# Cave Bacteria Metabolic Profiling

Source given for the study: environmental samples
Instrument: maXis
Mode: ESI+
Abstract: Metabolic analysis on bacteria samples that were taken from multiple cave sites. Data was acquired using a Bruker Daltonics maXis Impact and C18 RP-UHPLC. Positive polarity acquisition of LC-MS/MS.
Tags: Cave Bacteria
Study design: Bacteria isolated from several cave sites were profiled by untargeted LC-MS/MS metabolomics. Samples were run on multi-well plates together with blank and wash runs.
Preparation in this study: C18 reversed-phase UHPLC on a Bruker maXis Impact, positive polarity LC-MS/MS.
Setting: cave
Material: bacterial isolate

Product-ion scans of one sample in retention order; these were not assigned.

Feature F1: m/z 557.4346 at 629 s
85.0874 11
125.0817 13
182.9537 12
186.1509 12
229.1556 11
273.0567 11
315.1901 12
387.1399 13
437.1846 12
557.4354 100

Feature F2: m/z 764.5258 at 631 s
175.1319 31
198.9738 42
389.2461 34
409.2645 31
409.7689 44
438.2857 33
467.3021 43
496.8368 32
737.4910 32
764.5164 100

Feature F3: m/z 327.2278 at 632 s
133.1073 9
209.0937 12
217.8876 12
232.8584 10
238.8749 15
245.8855 10
251.9177 10
284.2914 11
325.2100 23
327.2281 100

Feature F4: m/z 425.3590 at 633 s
98.1048 8
114.0922 11
114.8663 8
119.0863 8
145.0241 11
163.0722 13
181.0246 9
299.0920 9
323.1497 8
425.3600 100

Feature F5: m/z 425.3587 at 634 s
139.9044 13
155.0340 13
157.0305 15
172.9923 17
176.9857 20
189.0032 14
199.0258 17
201.0189 14
241.0760 15
425.3578 100

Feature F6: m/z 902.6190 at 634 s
117.0906 9
175.1321 8
233.1749 7
389.2497 15
447.2868 15
505.3438 10
621.4218 15
679.4586 8
737.5063 10
902.6196 100

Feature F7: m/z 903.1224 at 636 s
117.0918 5
215.1463 7
233.1736 7
389.2464 8
505.3365 9
621.4161 4
679.4659 6
739.5118 5
901.6052 11
903.1223 100

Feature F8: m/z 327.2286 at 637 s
115.9664 20
116.9736 20
117.9589 12
212.8816 11
215.8898 17
230.8708 11
233.8956 18
261.8922 15
325.2134 24
327.2303 100

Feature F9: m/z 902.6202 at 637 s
117.0903 9
389.2519 8
447.2935 12
505.3312 7
563.3751 9
621.4178 5
679.4585 8
737.5013 7
795.5491 5
902.6199 100

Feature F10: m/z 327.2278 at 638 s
192.8713 20
202.8669 10
215.8876 20
222.8618 9
233.9038 13
238.8750 13
257.2630 11
309.1931 9
325.2164 13
327.2306 100

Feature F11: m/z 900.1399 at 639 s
117.0909 59
157.1219 64
175.1329 100
233.1729 64
389.2484 66
447.2905 49
505.3356 66
563.3766 42
621.4161 62
679.4565 51

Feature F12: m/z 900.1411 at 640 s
115.0744 52
117.0911 92
175.1344 85
186.1221 57
233.1735 56
447.2906 60
563.3743 100
621.4180 72
679.4584 72
737.4959 71

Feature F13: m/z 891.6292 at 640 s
115.0757 97
117.0907 84
157.1021 79
175.1345 81
186.1243 88
389.2468 92
505.3345 84
563.3737 100
621.4169 89
738.5062 80

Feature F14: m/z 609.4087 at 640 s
327.2244 23
380.2519 18
389.2519 21
409.2709 18
438.2784 17
447.2865 25
466.3022 18
467.3113 19
526.3477 25
609.4097 100

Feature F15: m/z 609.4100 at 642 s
115.0774 12
186.1249 16
313.1972 16
342.2200 18
409.2636 21
438.2868 13
438.7903 20
447.2895 23
563.3757 13
609.4096 100

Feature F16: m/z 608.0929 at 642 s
327.2222 100
331.2091 77
342.2190 72
389.2489 95
438.2856 83
447.2912 99
448.2980 74
467.3048 90
505.3286 78
563.3713 89

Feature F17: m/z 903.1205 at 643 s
117.0902 8
186.1246 8
233.1743 7
389.2510 7
447.2921 6
563.3771 5
621.4157 6
679.4573 7
737.5026 4
903.1213 100

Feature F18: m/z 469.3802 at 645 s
104.9691 9
130.9626 10
189.0022 9
199.0034 8
217.0932 9
264.2474 9
269.0780 11
287.1758 11
307.2773 11
469.3837 100

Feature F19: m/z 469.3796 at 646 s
181.1087 9
200.0113 8
211.0211 10
241.0720 8
287.1728 17
288.1729 10
341.1695 8
413.3630 9
424.4530 8
469.3820 100

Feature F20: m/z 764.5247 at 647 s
157.0991 37
389.2593 37
438.2863 45
496.3296 63
496.8340 43
525.3570 39
582.8605 41
612.4002 47
718.5243 48
764.5234 100

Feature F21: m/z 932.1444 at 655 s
117.0901 7
186.1252 12
233.1779 11
389.2485 9
447.2941 14
505.3358 11
563.3773 7
621.4176 10
930.6300 9
932.1402 100

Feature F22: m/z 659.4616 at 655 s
132.9882 4
177.1204 4
247.1997 7
321.2347 5
381.3072 7
419.2625 8
427.2779 4
491.2737 4
657.5112 4
659.4619 100

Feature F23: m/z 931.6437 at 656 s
117.0901 16
175.1325 8
186.1262 8
273.1858 9
447.2896 11
505.3322 10
563.3734 9
679.4629 8
737.4987 8
931.6409 100

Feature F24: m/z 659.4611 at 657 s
132.0866 8
152.0273 6
152.1570 6
211.1434 9
261.0970 5
291.1396 6
381.3091 8
495.2656 6
564.7534 6
659.4603 100

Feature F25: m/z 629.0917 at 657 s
115.0874 19
117.0894 14
313.1979 16
409.2675 17
438.2889 24
447.2884 28
563.3736 17
621.4124 22
622.4211 17
629.0907 100

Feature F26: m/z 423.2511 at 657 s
116.9838 43
128.9866 49
158.9958 52
167.0355 44
171.9994 48
173.0093 100
174.9883 89
181.0533 53
185.0084 44
254.1579 50

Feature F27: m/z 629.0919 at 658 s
115.0877 12
332.2244 11
351.2163 13
389.2465 12
447.2882 12
448.2872 9
505.3270 10
563.3735 11
626.5490 12
629.0909 100

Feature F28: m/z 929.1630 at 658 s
157.1215 59
175.1339 60
186.1229 100
447.2921 60
505.3359 76
563.3734 64
621.4154 57
737.4999 65
795.5466 63
853.5866 88

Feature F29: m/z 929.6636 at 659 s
117.0896 82
157.1221 62
175.1318 63
186.1236 100
233.1742 67
447.2919 68
505.3321 57
563.3749 86
795.5441 72
853.5823 58

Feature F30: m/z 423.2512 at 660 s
170.9964 52
173.0099 91
174.9903 88
176.9871 59
181.0540 100
185.0112 69
201.0227 57
235.1010 57
321.1469 83
359.2048 52
